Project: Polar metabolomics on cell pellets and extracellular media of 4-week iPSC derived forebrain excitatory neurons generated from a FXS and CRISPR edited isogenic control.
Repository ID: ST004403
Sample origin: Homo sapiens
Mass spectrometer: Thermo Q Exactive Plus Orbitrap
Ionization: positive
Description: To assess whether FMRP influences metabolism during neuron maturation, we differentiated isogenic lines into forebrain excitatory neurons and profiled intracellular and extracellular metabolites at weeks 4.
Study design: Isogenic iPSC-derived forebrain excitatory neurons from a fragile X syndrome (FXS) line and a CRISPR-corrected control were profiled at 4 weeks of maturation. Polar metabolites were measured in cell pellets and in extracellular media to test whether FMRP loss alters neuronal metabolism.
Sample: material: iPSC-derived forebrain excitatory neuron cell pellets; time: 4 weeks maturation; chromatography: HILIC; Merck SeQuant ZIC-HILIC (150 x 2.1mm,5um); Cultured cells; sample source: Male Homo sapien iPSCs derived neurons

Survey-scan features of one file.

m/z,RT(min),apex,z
215.103,4.62,1.2e5,-
124.040,4.62,6.6e4,-
223.119,4.65,6.4e5,-
267.174,4.65,3.9e5,-
119.073,4.65,2.4e5,-
138.103,4.65,1.3e5,-
261.121,4.65,1.2e5,-
187.108,4.65,1.1e5,-
250.051,4.67,9.7e5,-
74.061,4.67,7.3e5,-
346.090,4.67,5.4e5,-
146.118,4.67,4.2e5,-
244.064,4.67,2.5e5,-
128.082,4.67,2.1e5,-
196.097,4.67,1.8e5,-
85.040,4.67,1.2e5,-
663.453,4.67,9.8e4,-
258.170,4.69,3.5e5,-
190.108,4.69,3.4e5,-
224.112,4.69,3.2e5,-
220.143,4.69,3.1e5,-
237.087,4.69,2.7e5,-
144.066,4.69,2.4e5,-
77.039,4.69,2.0e5,-
162.076,4.69,1.2e5,-
105.066,4.72,8.6e5,-
179.093,4.72,1.7e5,-
188.068,4.74,9.3e5,-
166.072,4.74,6.7e5,-
166.064,4.74,4.7e5,-
191.090,4.74,4.5e5,-
100.051,4.74,2.4e5,-
236.073,4.74,2.0e5,-
144.139,4.74,1.9e5,-
141.066,4.74,1.7e5,-
387.195,4.76,9.0e5,1
148.076,4.76,7.2e5,-
192.102,4.76,6.2e5,-
105.070,4.76,5.8e5,-
397.111,4.76,5.5e5,-
161.108,4.76,5.1e5,-
119.073,4.76,4.7e5,-
93.070,4.76,4.6e5,-
77.039,4.76,4.3e5,-
151.098,4.76,3.1e5,-
235.080,4.76,3.1e5,-
734.568,4.76,2.3e5,-
87.056,4.76,2.1e5,-
228.232,4.76,1.9e5,-
89.108,4.76,1.8e5,-
94.066,4.76,1.7e5,-
96.045,4.76,1.7e5,-
140.969,4.79,3.0e5,-
760.584,4.79,2.9e5,-
518.214,4.79,2.5e5,-
102.067,4.79,1.3e5,-
86.061,4.81,1.0e6,-
102.047,4.81,6.2e5,-
120.123,4.81,4.6e5,-
120.096,4.81,4.3e5,-
387.271,4.81,3.0e5,-
132.081,4.81,2.5e5,-
182.081,4.81,2.1e5,-
162.092,4.81,2.0e5,-
125.098,4.81,1.9e5,-
140.038,4.81,1.7e5,-
104.062,4.81,1.4e5,-
184.181,4.81,1.4e5,-
79.054,4.81,9.7e4,-
166.065,4.83,9.3e5,-
330.060,4.83,9.0e5,-
214.091,4.83,7.9e5,-
120.090,4.83,7.3e5,-
440.094,4.83,5.7e5,-
121.065,4.83,5.2e5,-
302.125,4.83,4.9e5,-
166.157,4.83,4.5e5,-
166.018,4.83,3.6e5,-
120.039,4.83,2.7e5,-
372.319,4.83,2.5e5,-
193.095,4.83,2.2e5,-
294.155,4.83,1.8e5,-
193.134,4.83,1.6e5,-
129.139,4.83,1.4e5,-
255.145,4.83,1.4e5,-
79.042,4.83,1.1e5,-
166.103,4.86,7.7e5,-
166.074,4.86,6.4e5,-
166.069,4.86,4.1e5,-
175.002,4.86,3.0e5,-
462.076,4.86,2.2e5,-
404.218,4.86,1.4e5,-
250.080,4.88,3.1e5,-
241.155,4.88,2.2e5,-
151.087,4.88,1.7e5,-
470.131,4.88,1.4e5,-
145.097,4.88,1.4e5,-
81.045,4.91,4.0e5,-
194.085,4.91,3.1e5,-
105.045,4.91,1.8e5,-
96.056,4.91,1.0e5,-
138.049,4.93,3.6e5,-
164.071,4.93,1.1e5,-
136.076,4.95,4.2e5,-
101.071,4.95,3.8e5,-
137.082,4.95,3.5e5,-
278.065,4.95,3.1e5,-
217.155,4.95,2.6e5,-
253.122,4.95,2.2e5,-
298.155,4.95,2.1e5,-
174.128,4.95,1.7e5,-
277.199,4.95,1.6e5,-
161.083,4.95,1.6e5,-
114.128,4.95,1.5e5,-
284.331,4.95,1.2e5,-
220.069,4.98,9.7e5,1
283.070,4.98,8.3e5,-
279.059,4.98,3.2e5,-
472.176,4.98,2.9e5,-
149.082,4.98,2.5e5,-
175.098,4.98,2.1e5,-
148.087,4.98,2.0e5,-
236.043,4.98,1.5e5,-
183.088,4.98,1.3e5,-
179.093,4.98,1.2e5,-
232.155,4.98,1.1e5,-
119.086,4.98,9.9e4,-
146.165,4.98,8.6e4,-
262.092,5.00,8.7e5,-
302.115,5.00,7.9e5,-
228.098,5.00,5.0e5,-
263.084,5.00,4.7e5,-
126.066,5.00,3.8e5,-
213.124,5.00,3.5e5,-
482.196,5.00,2.3e5,-
678.193,5.00,2.1e5,-
130.123,5.00,1.5e5,-
488.179,5.00,1.4e5,-
111.075,5.02,8.1e5,-
466.197,5.02,4.0e5,-
521.169,5.02,3.6e5,-
198.107,5.02,2.3e5,-
720.295,5.02,2.2e5,-
428.275,5.02,1.6e5,-
228.196,5.02,1.3e5,-
781.249,5.02,1.2e5,-
85.040,5.02,1.1e5,-
106.053,5.02,1.1e5,-
140.082,5.05,5.6e5,-
458.168,5.05,1.7e5,-
251.185,5.05,1.4e5,-
188.093,5.05,1.2e5,-
263.091,5.05,8.8e4,-
139.018,5.07,2.5e5,-
91.030,5.07,1.9e5,-
111.069,5.07,1.4e5,-
123.092,5.07,1.4e5,-
568.158,5.07,1.2e5,-
164.082,5.07,1.2e5,-
142.159,5.07,9.7e4,-
262.165,5.09,8.5e5,-
759.267,5.09,5.6e5,-
85.077,5.09,4.3e5,-
81.045,5.09,3.9e5,-
710.274,5.09,3.6e5,-
198.124,5.09,1.9e5,-
165.113,5.09,1.6e5,-
181.109,5.09,1.2e5,-
74.061,5.12,6.0e5,-
70.066,5.12,4.6e5,-
327.206,5.12,4.5e5,-
102.128,5.12,4.3e5,-
125.090,5.12,4.0e5,-
138.066,5.12,3.8e5,-
153.085,5.12,2.8e5,-
126.055,5.12,2.7e5,-
152.071,5.12,1.7e5,-
117.139,5.14,7.3e5,-
198.176,5.14,3.4e5,-
126.103,5.14,1.5e5,-
187.127,5.17,3.2e5,-
157.134,5.17,3.2e5,-
84.045,5.17,2.6e5,-
102.055,5.17,1.9e5,-
354.169,5.17,1.9e5,-
123.067,5.17,1.5e5,-
152.085,5.17,8.3e4,-
198.117,5.19,5.3e5,-
286.160,5.19,3.9e5,-
531.124,5.19,2.9e5,-
136.087,5.21,6.5e5,-
169.080,5.21,2.8e5,-
368.425,5.21,2.0e5,-
538.119,5.21,1.9e5,-
153.089,5.21,1.8e5,-
143.154,5.21,1.6e5,-
200.176,5.24,1.1e6,-
198.075,5.24,1.1e6,1
739.283,5.24,6.5e5,-
134.071,5.24,4.5e5,-
